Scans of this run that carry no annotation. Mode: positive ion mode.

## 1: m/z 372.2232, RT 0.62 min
major (> 40 %) at m/z 138.0549	166.0499.
moderate (10–40 %) at m/z 110.0600	163.0390.
minor (≤ 10 %) at m/z 85.0294	122.0614	123.0454	127.0389	139.0389	161.0231	165.1125	194.0448	211.0606	309.1093.

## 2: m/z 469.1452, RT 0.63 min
major (> 40 %) at m/z 259.0425.
moderate (10–40 %) at m/z 138.0548	152.0704	208.0603	258.0758	259.0707.
minor (≤ 10 %) at m/z 110.0612	139.0406	166.0501	188.0339	196.0633	203.0731	230.0848	259.0164	260.0497	305.0880	317.0810	359.0936.

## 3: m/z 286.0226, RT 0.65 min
major (> 40 %) at m/z 219.0177	244.9967	263.0071.
moderate (10–40 %) at m/z 155.0016	173.0122	175.0277	186.9913	201.0069	205.0020	237.0280	264.0103.
minor (≤ 10 %) at m/z 130.9820	158.9965	168.9807	182.9966	191.0229	226.9859	246.0005.

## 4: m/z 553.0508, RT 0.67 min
major (> 40 %) at m/z 109.0285	166.0500	215.0227	263.0116	365.0179.
moderate (10–40 %) at m/z 138.0568	173.0148	194.9965	197.0150	201.0070	213.0072	219.0175	233.0329	244.9967	281.0333	295.0490	321.0274	366.0213.

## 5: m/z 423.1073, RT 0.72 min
major (> 40 %) at m/z 139.0390	166.0500.
moderate (10–40 %) at m/z 110.0601	138.0550	167.0553	175.0780	203.0733	263.0077	276.0911.
minor (≤ 10 %) at m/z 111.0450	140.0715	147.0450	194.0467	212.0577	230.0836	245.0004	258.0802	302.9825.

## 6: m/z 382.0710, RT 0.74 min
major (> 40 %) at m/z 185.0421	231.0475.
moderate (10–40 %) at m/z 138.0567	139.0390	166.0524	203.0553	203.0726	220.1222	259.0645	263.0916	291.0856.
minor (≤ 10 %) at m/z 110.0616	127.0399	136.0638	186.0479	220.0753	263.0664	336.0345.

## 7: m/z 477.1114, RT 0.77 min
major (> 40 %) at m/z 161.0211	404.0956.
moderate (10–40 %) at m/z 330.1006	331.0786	340.0795	405.0985.
minor (≤ 10 %) at m/z 164.0355	192.0656	193.0495	203.1911	303.0221	332.0872.

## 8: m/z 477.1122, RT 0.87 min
major (> 40 %) at m/z 161.0210	404.0958.
moderate (10–40 %) at m/z 330.0998	331.0834	340.0797	405.1052.
minor (≤ 10 %) at m/z 85.0290	183.7885	275.7052	294.0789	303.8789	386.0907	403.1152	477.1164.

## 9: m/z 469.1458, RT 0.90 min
major (> 40 %) at m/z 138.0550	166.0499	196.0607	238.0711.
moderate (10–40 %) at m/z 110.0615	140.0697	152.0726	161.0230	216.0803	224.0555	258.0754	271.0760	299.0710	314.0711	327.0667	359.0946	387.0906	405.1005.

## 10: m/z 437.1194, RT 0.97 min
major (> 40 %) at m/z 163.0392	166.0501.
moderate (10–40 %) at m/z 138.0549	139.0406	149.0249	152.0727	208.0632	237.0107	255.0203	258.0801	290.1019	318.1025	393.0558.
minor (≤ 10 %) at m/z 227.1272	239.0253	262.1110	276.0887	411.0646.

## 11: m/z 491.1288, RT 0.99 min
major (> 40 %) at m/z 161.0213	418.1110.
moderate (10–40 %) at m/z 163.0413	168.0317	329.0901	330.0984	340.0827	419.1220.
minor (≤ 10 %) at m/z 80.9590	140.0705	146.0425	147.0454	220.7928	406.1678	441.8955.

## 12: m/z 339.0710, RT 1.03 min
major (> 40 %) at m/z 147.0441.
moderate (10–40 %) at m/z 148.0475.
minor (≤ 10 %) at m/z 85.0290	119.0505	166.0516	207.0789.

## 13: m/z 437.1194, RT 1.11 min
major (> 40 %) at m/z 163.0389	166.0500.
moderate (10–40 %) at m/z 110.0613	138.0550	139.0390	149.0254	152.0720	230.0850	237.0106	258.0799	276.0902	429.0769.
minor (≤ 10 %) at m/z 123.0451	203.0726	255.0214	286.0743	290.1044	411.0683.

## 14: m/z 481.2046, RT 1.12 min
major (> 40 %) at m/z 277.1293	319.1511.
moderate (10–40 %) at m/z 140.0683	259.1237	278.1367	302.1239	320.1538	481.2045.
minor (≤ 10 %) at m/z 130.0118	138.0562	163.0404	166.0525	196.0630	303.1276	467.9534.

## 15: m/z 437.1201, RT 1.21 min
major (> 40 %) at m/z 138.0550	166.0500.
moderate (10–40 %) at m/z 110.0612	139.0391	149.0255	175.0780	203.0735	258.0766.
minor (≤ 10 %) at m/z 95.0498	122.0610	123.0449	152.0725	167.0561	208.0629	230.0845	276.0910	286.0733	314.0699.

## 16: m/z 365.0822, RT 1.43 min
major (> 40 %) at m/z 185.0446	203.0561.
moderate (10–40 %) at m/z 90.9774	138.0564	166.0522	180.0707	203.0382	204.0297	329.0438.

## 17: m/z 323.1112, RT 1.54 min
major (> 40 %) at m/z 323.1105.
moderate (10–40 %) at m/z 163.0391.
minor (≤ 10 %) at m/z 84.0452	84.9604	100.8696	127.0406	130.0876	144.0827	161.0725	212.8785	226.0330	241.9935	296.2148	302.1578.

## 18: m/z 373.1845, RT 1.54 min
major (> 40 %) at m/z 194.0449	373.1841.
moderate (10–40 %) at m/z 127.0407	147.0462	161.0934	166.0524	195.1382	201.0373.
minor (≤ 10 %) at m/z 86.0973	138.0561	144.0673	163.0415	166.8477	201.0211	203.0547	211.0962	212.0567	213.0764.

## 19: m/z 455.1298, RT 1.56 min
major (> 40 %) at m/z 138.0551	166.0525	230.0815	255.0179	258.0757.
moderate (10–40 %) at m/z 110.0613	139.0412	163.0389	175.0775	203.0709	208.0636	237.0116	244.0652	259.0848	273.0326	276.0909	286.0755	290.1024.

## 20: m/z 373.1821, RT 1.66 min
major (> 40 %) at m/z 373.1839.
moderate (10–40 %) at m/z 147.0440	148.0411	165.0548	166.0522	194.0450	195.1357	201.0371.
minor (≤ 10 %) at m/z 85.0293	86.0974	123.0456	147.0349	148.0509	163.0414	177.0562	193.1221	203.0536	235.0836.

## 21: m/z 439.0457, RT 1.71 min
major (> 40 %) at m/z 158.9742	234.9901	255.0176.
moderate (10–40 %) at m/z 144.9582	176.9871	186.9691	207.9696	209.9851	216.9796	219.9698	225.9799	237.9800	249.9794	261.9795	273.0278	279.9917	303.9893	411.0613.

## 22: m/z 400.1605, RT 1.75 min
major (> 40 %) at m/z 163.0392.
moderate (10–40 %) at m/z 123.1170	164.0425	202.1075.
minor (≤ 10 %) at m/z 81.0702	135.0458	145.0287	145.0496	162.0786	177.0549.

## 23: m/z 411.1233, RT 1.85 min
major (> 40 %) at m/z 203.0560	249.1098.
moderate (10–40 %) at m/z 231.1018	250.1155.
minor (≤ 10 %) at m/z 85.0291	97.0293	127.0404	147.0455	251.1244	315.8183.

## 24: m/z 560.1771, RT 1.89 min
major (> 40 %) at m/z 287.0547.
moderate (10–40 %) at m/z 110.0602	288.0584.
minor (≤ 10 %) at m/z 128.0706	147.0441	272.1126	289.0652	560.1756.

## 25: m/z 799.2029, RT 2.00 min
major (> 40 %) at m/z 185.0422	231.0477	426.1010.
moderate (10–40 %) at m/z 191.0554	203.0527	396.0905	427.1041.
minor (≤ 10 %) at m/z 166.0501	169.0473	186.0457	209.9851	218.0424	232.0512	246.0374	266.9820	397.0927	409.0979	428.1067.

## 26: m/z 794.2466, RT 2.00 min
major (> 40 %) at m/z 196.0605	224.0555	242.0659.
moderate (10–40 %) at m/z 166.0500	181.0369	194.0449	212.0554	225.0592.
minor (≤ 10 %) at m/z 85.0285	137.0472	153.0545	195.0484	197.0639	243.0691.

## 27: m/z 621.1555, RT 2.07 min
major (> 40 %) at m/z 185.0421	231.0475	287.0545	396.0901.
moderate (10–40 %) at m/z 137.0234	203.0526	288.0579	356.1127	397.0928.
minor (≤ 10 %) at m/z 185.0189	186.0458	216.0302	232.0542	329.0552	339.0866	371.0639	374.1235	379.0868.

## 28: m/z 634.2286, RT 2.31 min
major (> 40 %) at m/z 209.0811.
moderate (10–40 %) at m/z 121.0647	149.0599	153.0932	177.0548	181.0860	198.0557	210.0847	216.0636	473.1417.
minor (≤ 10 %) at m/z 75.0447	93.0337	106.0424	125.0597	150.0656	182.0922	287.0596	329.0728.

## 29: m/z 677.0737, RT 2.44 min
major (> 40 %) at m/z 361.0235.
moderate (10–40 %) at m/z 287.0538	343.0194	362.0285	379.0332	385.0313	403.0373	487.0630	505.0743	529.0673	547.0753.
minor (≤ 10 %) at m/z 287.0276	288.0617	343.0823	380.0447	439.0376	530.0787	548.0916.

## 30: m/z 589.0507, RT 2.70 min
major (> 40 %) at m/z 377.0184.
moderate (10–40 %) at m/z 359.0078	378.0222	395.0291	503.0497.
minor (≤ 10 %) at m/z 116.9877	140.0702	213.0402	299.0596	303.0547	327.0562	341.0036	379.0299	396.0403	419.0369	504.0614	521.0715	527.0492.

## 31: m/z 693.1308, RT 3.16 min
major (> 40 %) at m/z 385.0235	403.0342.
moderate (10–40 %) at m/z 386.0276	401.0176	402.0218	404.0367	419.0289	421.0434	469.0440.
minor (≤ 10 %) at m/z 313.0738	367.0193	375.0457	389.0255	405.0457	441.0592	459.0649	487.0638	488.0617.

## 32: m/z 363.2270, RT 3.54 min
major (> 40 %) at m/z 113.0000	169.0265	250.1804	276.1592	294.1695.
moderate (10–40 %) at m/z 81.0708	105.0709	149.0254	154.0887	232.1734	263.1276	295.1776	346.1689.
minor (≤ 10 %) at m/z 90.9777	95.1031	107.0866	112.9944	121.1024.

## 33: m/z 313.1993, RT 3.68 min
major (> 40 %) at m/z 264.1588	282.1692	313.1973.
moderate (10–40 %) at m/z 84.9607	193.1254	232.9311	248.9002	250.1446	266.9148.
minor (≤ 10 %) at m/z 80.9487	81.0706	151.0766	192.9124	204.9360	220.9079	224.2040	265.1655	271.1541.

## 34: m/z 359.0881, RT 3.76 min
major (> 40 %) at m/z 166.0500.
moderate (10–40 %) at m/z 167.0534	194.0450.
minor (≤ 10 %) at m/z 95.0501	110.0612	122.0614	123.0438	138.0551	221.0559.

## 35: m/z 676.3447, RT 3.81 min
major (> 40 %) at m/z 170.1001	529.2937.
moderate (10–40 %) at m/z 272.1222	530.2994	601.3206.
minor (≤ 10 %) at m/z 81.0707	165.1289	171.1027	177.0343	273.1270	277.1924	277.2196	297.9626	309.1897	409.2622	426.2714	511.2894	584.3030.

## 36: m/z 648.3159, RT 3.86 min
major (> 40 %) at m/z 501.2630.
moderate (10–40 %) at m/z 76.0217	116.0177	162.0222	179.0485	231.0436	233.0595	311.1455	337.1887	348.2046	371.1638	380.2249	483.2510	502.2651	503.1985	573.2920.
minor (≤ 10 %) at m/z 130.0512	194.0464.

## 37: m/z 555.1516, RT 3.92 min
major (> 40 %) at m/z 177.0546	299.0550	329.0646	331.0809	555.1495.
moderate (10–40 %) at m/z 145.0299	181.0523	208.0762	284.0727	312.0671	315.0520	330.0760	332.0897.
minor (≤ 10 %) at m/z 226.0859	256.0743	285.0746	296.0649	422.8791.

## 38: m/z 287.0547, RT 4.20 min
major (> 40 %) at m/z 90.9767	287.0546.
moderate (10–40 %) at m/z 220.9349.
minor (≤ 10 %) at m/z 81.0707	84.9606	86.0970	95.0865	104.1078	123.1181	124.0877	153.0194	165.1136	184.0757	202.1102	222.9020	240.1015	240.9143	242.9081.

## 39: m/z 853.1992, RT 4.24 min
major (> 40 %) at m/z 153.0185	314.0774	315.0847	329.0651	331.0805	575.5022.
moderate (10–40 %) at m/z 241.0496	301.0749	479.1084	506.1301	507.1382	576.5163.
minor (≤ 10 %) at m/z 147.0453	315.0523	316.0928	330.0726	453.1237	575.4252.

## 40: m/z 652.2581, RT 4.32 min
major (> 40 %) at m/z 312.0493	652.2576.
moderate (10–40 %) at m/z 219.0326	328.1078	330.0619	379.1680	523.2264	577.2375.
minor (≤ 10 %) at m/z 191.0178	201.0209	211.0409	235.0091	255.0318	268.0637	286.0744	294.0431	313.0586	320.0646.

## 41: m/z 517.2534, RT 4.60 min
major (> 40 %) at m/z 405.2608.
moderate (10–40 %) at m/z 140.0696	406.2654	517.2540.
minor (≤ 10 %) at m/z 81.0704	85.1015	90.9775	95.0863	105.0706	113.0007	119.0867	134.9830	142.8988	349.2386.

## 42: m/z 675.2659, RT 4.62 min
major (> 40 %) at m/z 675.2672.
moderate (10–40 %) at m/z 497.1827	498.1957	643.2487	644.2576	645.2631	657.2706.
minor (≤ 10 %) at m/z 75.9455	468.1900	542.1913	561.5924	658.2637.

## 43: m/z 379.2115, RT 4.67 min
major (> 40 %) at m/z 219.0994	379.2062.
moderate (10–40 %) at m/z 136.0539	220.1055	338.2712.
minor (≤ 10 %) at m/z 81.0706	94.8824	95.0858	123.1181	135.0431	151.0612	181.0857	195.1016	207.1000	269.1777	293.1396	297.3354.

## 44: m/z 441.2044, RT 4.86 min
major (> 40 %) at m/z 134.9819	329.2090	347.2199	441.2026.
moderate (10–40 %) at m/z 267.1211	330.2128	348.2294.
minor (≤ 10 %) at m/z 119.0865	197.0812	209.1161	235.7635	239.1295	243.0940	255.0778	265.1145	283.1251	286.2405	424.3460.

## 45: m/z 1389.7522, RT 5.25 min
major (> 40 %) at m/z 493.2301.
moderate (10–40 %) at m/z 156.9638	461.2040	494.2335.
minor (≤ 10 %) at m/z 124.9375	212.9901	462.2080.

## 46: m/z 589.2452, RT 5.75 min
major (> 40 %) at m/z 589.2446.
moderate (10–40 %) at m/z 485.2336	529.2231	531.2375.
minor (≤ 10 %) at m/z 443.2240	457.2100	458.2169	459.2269	470.2096	471.2165	472.2235	473.2312	483.2172	484.2256	486.2373	487.2318	501.2294	530.2280.

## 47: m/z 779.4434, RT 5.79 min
major (> 40 %) at m/z 184.0733	667.4541	668.4573.
moderate (10–40 %) at m/z 86.0965	779.4457.
minor (≤ 10 %) at m/z 81.0700	95.0856	124.9998	134.9819	137.0599	185.0775	277.1795	331.1880	349.1995	389.2270	669.4619	685.4611.

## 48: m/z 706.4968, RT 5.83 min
major (> 40 %) at m/z 439.2031	495.2656	551.3281	607.3910.
moderate (10–40 %) at m/z 327.0775	383.1406	440.2065	496.2687	552.3318	608.3942	663.4535	664.4567.
minor (≤ 10 %) at m/z 95.0855	134.9817	384.1440	576.5061	577.5099	595.4697.

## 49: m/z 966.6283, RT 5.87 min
major (> 40 %) at m/z 259.1690.
moderate (10–40 %) at m/z 203.1063	260.1724.
minor (≤ 10 %) at m/z 219.1042	219.1778.

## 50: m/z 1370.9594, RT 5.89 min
major (> 40 %) at m/z 439.2033	495.2657	551.3282	607.3911	663.4539	664.4572.
moderate (10–40 %) at m/z 383.1410	440.2068	496.2690	552.3313	608.3946.
minor (≤ 10 %) at m/z 327.0772	384.1443	497.2723	573.4874	609.3981	665.4612	708.5128.

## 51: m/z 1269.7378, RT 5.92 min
major (> 40 %) at m/z 607.2914	608.2944.
moderate (10–40 %) at m/z 547.2701.
minor (≤ 10 %) at m/z 460.2242	461.2321	548.2729	609.2972.

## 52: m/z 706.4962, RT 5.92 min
major (> 40 %) at m/z 439.2032	495.2658	551.3283.
moderate (10–40 %) at m/z 383.1407	440.2066	496.2690	552.3315	607.3911	608.3947	663.4537.
minor (≤ 10 %) at m/z 134.9818	327.0777	384.1433	497.2712	553.3323	576.5074	609.3983	664.4569.

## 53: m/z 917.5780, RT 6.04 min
major (> 40 %) at m/z 503.2447	551.2646	552.2706	565.2459	579.2589	621.2693	639.2820	917.5795.
moderate (10–40 %) at m/z 465.2369	504.2567	521.2651	553.2731	566.2563	580.2675	607.2572	622.2740	640.2825	885.5669.

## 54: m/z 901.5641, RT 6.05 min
major (> 40 %) at m/z 545.2177	591.2604	605.2393	606.2426.
moderate (10–40 %) at m/z 499.2118	515.2469	517.2228	529.2231	531.2390	532.2419	546.2209	559.2336	563.2682	564.2708	573.2124	592.2636	623.2588	624.2668.

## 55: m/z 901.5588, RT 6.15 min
major (> 40 %) at m/z 545.2178	591.2602	605.2393	606.2423.
moderate (10–40 %) at m/z 499.2128	517.2225	529.2229	531.2391	532.2424	546.2208	559.2337	563.2686	573.2132	592.2637	623.2518.
minor (≤ 10 %) at m/z 515.2473	564.2709	621.2346.

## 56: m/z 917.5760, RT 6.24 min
major (> 40 %) at m/z 503.2438	552.2726	565.2443	579.2604	580.2637	639.2811	640.2847.
moderate (10–40 %) at m/z 465.2286	479.2527	480.2514	504.2475	521.2566	522.2597	547.2353	551.2665	566.2496	607.2557	917.5746.

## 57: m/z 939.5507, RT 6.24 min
major (> 40 %) at m/z 556.1955	557.1981	629.2253	630.2266.
moderate (10–40 %) at m/z 497.1812	498.1839	558.1973	601.2264	631.2253	661.2518.
minor (≤ 10 %) at m/z 525.2233	569.2125	570.2173	587.2266	597.2098	602.2449	603.2408	662.2644.

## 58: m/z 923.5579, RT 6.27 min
major (> 40 %) at m/z 537.2259	538.2292.
moderate (10–40 %) at m/z 613.2427	645.2680	646.2704	923.5616.
minor (≤ 10 %) at m/z 522.2038	539.2323	551.2053	552.2112	581.2145	614.2463.

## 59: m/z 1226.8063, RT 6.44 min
major (> 40 %) at m/z 259.1689.
moderate (10–40 %) at m/z 203.1065	260.1722.
minor (≤ 10 %) at m/z 188.0830	217.1588	219.1018	219.1744.

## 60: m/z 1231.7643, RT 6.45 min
major (> 40 %) at m/z 219.1744	369.2040.
moderate (10–40 %) at m/z 220.1811	259.1686	260.1733	261.1794	301.1759	413.2295	427.2537	631.4100	703.4296	704.4294	733.4396	937.5736	938.5815	994.6241	1198.7712	1199.7650.

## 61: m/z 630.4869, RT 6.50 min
major (> 40 %) at m/z 169.0495	241.0705.
moderate (10–40 %) at m/z 141.0561	151.0753	195.0653	197.0808	223.0605	242.0777	297.1324.
minor (≤ 10 %) at m/z 123.0816	167.0711	169.0882	179.0725	221.0477	259.0821	298.1411	315.1486	447.3500.

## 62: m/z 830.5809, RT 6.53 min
major (> 40 %) at m/z 830.5742.
moderate (10–40 %) at m/z 91.0582	167.0578	239.0988	260.1685	270.1523	288.1642	299.0605	306.1753	334.1646	355.0694	658.4401	770.5681.
minor (≤ 10 %) at m/z 190.1226	242.1555	285.0122	352.1792	771.5638.

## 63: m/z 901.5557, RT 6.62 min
major (> 40 %) at m/z 545.2175	591.2623	605.2396	623.2486	624.2703.
moderate (10–40 %) at m/z 517.2236	531.2395	546.2211	563.2726	573.2124	592.2655	606.2425.
minor (≤ 10 %) at m/z 499.2124	518.2298	529.2246	595.2560	625.2762	873.5553.

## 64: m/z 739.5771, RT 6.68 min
major (> 40 %) at m/z 308.1485.
moderate (10–40 %) at m/z 244.1330	262.1433	290.1377	309.1520	326.1597.
minor (≤ 10 %) at m/z 174.1302	189.1301	216.1389	217.1254	218.1574	234.1527	245.1401	272.1287	280.1537	291.1472	447.3571	551.5116.

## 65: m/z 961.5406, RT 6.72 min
major (> 40 %) at m/z 539.2412.
moderate (10–40 %) at m/z 540.2443	561.2245	893.5573.
minor (≤ 10 %) at m/z 539.1661	541.2585	562.2264	615.2693	619.2443	620.2341	683.3762	894.5603	915.5538.

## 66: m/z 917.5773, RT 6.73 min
major (> 40 %) at m/z 503.2442	565.2448	579.2604	580.2648	607.2546	639.2812	640.2851	885.5530	886.5553	917.5773.
moderate (10–40 %) at m/z 465.2280	504.2472	521.2548	547.2338	552.2736	566.2480	608.2582	621.2720.

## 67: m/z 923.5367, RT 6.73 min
major (> 40 %) at m/z 645.2313	646.2377.
moderate (10–40 %) at m/z 537.2276	538.2407	551.2147	556.2086	569.2264	595.2088	613.2183	923.5361.
minor (≤ 10 %) at m/z 175.1337	261.7232	390.1964	570.2249	574.6705	596.2117	614.2216	847.6614.

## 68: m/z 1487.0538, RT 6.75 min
major (> 40 %) at m/z 539.2414	540.2446.
moderate (10–40 %) at m/z 893.5558	894.5586.
minor (≤ 10 %) at m/z 510.2109	541.2485	615.2580	616.2601	801.5500	895.5606.

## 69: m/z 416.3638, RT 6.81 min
major (> 40 %) at m/z 151.0755	416.3651.
moderate (10–40 %) at m/z 150.0676	152.0803	191.1067.
minor (≤ 10 %) at m/z 122.0725	123.0806	164.0833	177.0910	192.1099	205.1219.

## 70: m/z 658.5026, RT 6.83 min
major (> 40 %) at m/z 658.5025.
moderate (10–40 %) at m/z 546.3746	547.3778.
minor (≤ 10 %) at m/z 223.0978	227.0950	269.1053	416.2509	434.2549.

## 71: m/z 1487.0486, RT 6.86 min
major (> 40 %) at m/z 539.2420	540.2451.
moderate (10–40 %) at m/z 893.5555	894.5585.
minor (≤ 10 %) at m/z 541.2477	615.2595	616.2632	895.5641.

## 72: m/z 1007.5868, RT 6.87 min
major (> 40 %) at m/z 939.6022	940.6050.
moderate (10–40 %) at m/z 556.1946	629.2353	671.2960	683.3627	731.3232	941.6255.
minor (≤ 10 %) at m/z 405.1388	406.1956	521.3159	557.2051	630.2359	631.2354	659.3746	684.3709	730.3125	915.5806.

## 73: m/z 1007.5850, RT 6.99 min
major (> 40 %) at m/z 939.6038	940.6038.
moderate (10–40 %) at m/z 556.1944	557.1965	629.2369	630.2438	659.3741	683.3645	941.6288.
minor (≤ 10 %) at m/z 91.0395	95.0864	421.1398	521.3143	534.6415	534.7396	671.3024	684.3789	731.3226.

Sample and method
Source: Zea mays with Bacillus subtilis
MS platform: Q-Exactive
Preparation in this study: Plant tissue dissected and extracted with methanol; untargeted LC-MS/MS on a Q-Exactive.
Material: corn plant tissue
Treatment: Bacillus subtilis inoculation
Extract: methanol
Project: Corn-Bacillus Interaction V
